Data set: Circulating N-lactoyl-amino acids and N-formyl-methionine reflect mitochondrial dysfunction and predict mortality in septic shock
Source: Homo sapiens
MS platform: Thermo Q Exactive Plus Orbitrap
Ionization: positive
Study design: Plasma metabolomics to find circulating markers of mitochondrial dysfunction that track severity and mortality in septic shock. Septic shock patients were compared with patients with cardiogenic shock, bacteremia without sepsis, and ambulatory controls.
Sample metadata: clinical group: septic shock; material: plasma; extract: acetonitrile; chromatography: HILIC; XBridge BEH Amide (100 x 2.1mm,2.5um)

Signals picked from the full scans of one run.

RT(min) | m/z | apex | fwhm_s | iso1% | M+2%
4.04 | 104.992 | 1.4e5 | 12 | - | -
4.04 | 290.196 | 6.7e4 | 11 | - | -
4.04 | 213.160 | 4.5e4 | 10 | - | -
4.06 | 249.061 | 1.0e6 | 7 | 10 | -
4.06 | 157.076 | 2.4e5 | 5 | - | -
4.06 | 462.196 | 1.7e5 | 6 | - | -
4.06 | 265.035 | 1.0e5 | 6 | - | -
4.06 | 172.119 | 8.1e4 | 6 | - | -
4.06 | 117.114 | 7.4e4 | 18 | - | -
4.06 | 816.473 | 7.4e4 | 11 | - | -
4.06 | 380.256 | 6.9e4 | 26 | - | -
4.06 | 390.193 | 4.5e4 | 6 | - | -
4.08 | 565.261 | 5.9e5 | 6 | 31 | -
4.08 | 132.081 | 5.0e5 | 7 | - | -
4.08 | 409.187 | 5.0e5 | 5 | 23 | -
4.08 | 146.118 | 4.0e5 | 10 | 9 | -
4.08 | 130.065 | 3.9e5 | 8 | - | -
4.08 | 138.055 | 2.5e5 | 7 | - | -
4.08 | 170.060 | 1.7e5 | 8 | - | -
4.08 | 344.102 | 1.6e5 | 6 | - | -
4.08 | 747.369 | 1.4e5 | 5 | - | -
4.08 | 587.243 | 1.3e5 | 6 | - | -
4.08 | 475.133 | 1.2e5 | 7 | - | -
4.08 | 675.351 | 1.2e5 | 6 | - | -
4.08 | 353.170 | 1.1e5 | 8 | - | -
4.08 | 143.073 | 1.0e5 | 6 | - | -
4.08 | 176.128 | 1.0e5 | 13 | - | -
4.08 | 467.152 | 9.4e4 | 6 | - | -
4.08 | 218.092 | 9.3e4 | 7 | - | -
4.08 | 219.076 | 9.2e4 | 6 | - | -
4.08 | 160.076 | 6.1e4 | 7 | - | -
4.08 | 288.130 | 5.4e4 | 6 | - | -
4.09 | 94.065 | 9.3e5 | 5 | - | -
4.09 | 144.081 | 8.2e5 | 9 | - | -
4.09 | 260.047 | 7.2e5 | 6 | - | -
4.09 | 276.017 | 5.1e5 | 5 | - | -
4.09 | 317.102 | 4.4e5 | 6 | - | -
4.09 | 297.005 | 4.1e5 | 5 | - | -
4.09 | 708.358 | 3.5e5 | 5 | - | -
4.09 | 121.078 | 3.5e5 | 5 | - | -
4.09 | 611.343 | 3.0e5 | 8 | 32 | -
4.09 | 206.095 | 2.9e5 | 6 | - | -
4.09 | 607.312 | 2.9e5 | 9 | 29 | -
4.09 | 758.569 | 2.3e5 | 16 | - | -
4.09 | 180.102 | 2.3e5 | 7 | - | -
4.09 | 74.023 | 2.0e5 | 5 | - | -
4.09 | 125.004 | 1.9e5 | 6 | - | -
4.09 | 117.057 | 1.6e5 | 7 | - | -
4.09 | 268.104 | 1.5e5 | 5 | - | -
4.09 | 271.075 | 1.4e5 | 5 | - | -
4.09 | 305.186 | 1.3e5 | 19 | - | -
4.09 | 759.285 | 1.3e5 | 7 | - | -
4.09 | 183.102 | 1.2e5 | 7 | - | -
4.09 | 321.181 | 1.1e5 | 9 | - | -
4.09 | 115.054 | 1.1e5 | 6 | - | -
4.09 | 786.599 | 1.0e5 | 14 | - | -
4.09 | 285.144 | 1.0e5 | 5 | - | -
4.09 | 314.149 | 9.2e4 | 10 | - | -
4.09 | 293.056 | 8.9e4 | 5 | - | -
4.09 | 220.108 | 8.5e4 | 13 | - | -
4.09 | 448.113 | 7.6e4 | 9 | - | -
4.09 | 97.028 | 7.5e4 | 6 | - | -
4.09 | 581.236 | 7.3e4 | 5 | - | -
4.09 | 93.021 | 6.2e4 | 23 | - | -
4.09 | 117.102 | 5.4e4 | 6 | - | -
4.09 | 98.096 | 4.9e4 | 8 | - | -
4.09 | 290.159 | 4.7e4 | 9 | - | -
4.11 | 198.062 | 5.7e5 | 7 | - | -
4.11 | 609.327 | 5.2e5 | 8 | 40 | -
4.11 | 319.981 | 4.0e5 | 6 | - | -
4.11 | 207.113 | 3.6e5 | 7 | - | -
4.11 | 77.038 | 3.3e5 | 5 | - | -
4.11 | 453.151 | 3.0e5 | 7 | 22 | -
4.11 | 171.149 | 2.7e5 | 242 | - | -
4.11 | 456.213 | 2.2e5 | 8 | - | -
4.11 | 119.073 | 1.8e5 | 5 | - | -
4.11 | 148.076 | 1.8e5 | 6 | - | -
4.11 | 105.070 | 1.5e5 | 7 | - | -
4.11 | 386.238 | 1.4e5 | 8 | - | -
4.11 | 79.054 | 1.3e5 | 7 | - | -
4.11 | 104.062 | 1.2e5 | 7 | - | -
4.11 | 427.207 | 1.1e5 | 6 | - | -
4.11 | 613.298 | 1.1e5 | 8 | - | -
4.11 | 283.027 | 9.9e4 | 6 | - | -
4.11 | 426.284 | 9.8e4 | 6 | - | -
4.11 | 115.039 | 9.6e4 | 6 | - | -
4.11 | 170.092 | 8.3e4 | 10 | - | -
4.11 | 436.122 | 6.9e4 | 8 | - | -
4.11 | 655.296 | 6.6e4 | 11 | - | -
4.11 | 639.301 | 5.9e4 | 14 | - | -
4.11 | 168.102 | 5.8e4 | 13 | - | -
4.11 | 479.201 | 5.2e4 | 13 | - | -
4.13 | 167.083 | 9.7e5 | 7 | - | -
4.13 | 190.086 | 8.7e5 | 7 | - | -
4.13 | 91.054 | 8.5e5 | 6 | 11 | -
4.13 | 115.075 | 6.1e5 | 7 | - | -
4.13 | 163.086 | 4.3e5 | 7 | - | -
4.13 | 222.079 | 2.9e5 | 5 | - | -
4.13 | 174.055 | 2.5e5 | 8 | - | -
4.13 | 93.070 | 2.2e5 | 6 | - | -
